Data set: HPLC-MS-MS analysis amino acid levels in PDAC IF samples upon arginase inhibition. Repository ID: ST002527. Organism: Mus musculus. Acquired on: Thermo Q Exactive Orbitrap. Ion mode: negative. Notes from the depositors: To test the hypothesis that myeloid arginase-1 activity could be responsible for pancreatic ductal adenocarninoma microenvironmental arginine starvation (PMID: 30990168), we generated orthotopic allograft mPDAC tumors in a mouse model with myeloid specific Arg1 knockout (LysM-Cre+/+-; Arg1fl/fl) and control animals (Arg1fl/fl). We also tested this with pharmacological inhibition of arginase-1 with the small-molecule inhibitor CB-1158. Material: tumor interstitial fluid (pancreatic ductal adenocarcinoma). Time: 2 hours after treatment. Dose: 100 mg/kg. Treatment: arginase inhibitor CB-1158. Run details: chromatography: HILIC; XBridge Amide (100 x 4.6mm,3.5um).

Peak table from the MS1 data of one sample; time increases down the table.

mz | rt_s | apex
89.015 | 876 | 8.5e4
254.975 | 878 | 3.8e4
142.999 | 879 | 3.6e4
89.033 | 879 | 3.0e4
98.967 | 881 | 6.2e5
278.001 | 881 | 1.7e5
328.959 | 881 | 9.8e4
295.026 | 881 | 9.3e4
114.936 | 881 | 4.9e4
355.978 | 881 | 3.5e4
276.932 | 881 | 2.2e4
314.930 | 881 | 2.0e4
251.981 | 882 | 7.6e4
320.048 | 882 | 6.4e4
135.030 | 882 | 3.1e4
89.055 | 885 | 9.7e4
89.022 | 887 | 2.4e5
89.047 | 888 | 9.8e4
89.034 | 888 | 8.7e4
89.014 | 888 | 5.6e4
89.044 | 890 | 3.2e4
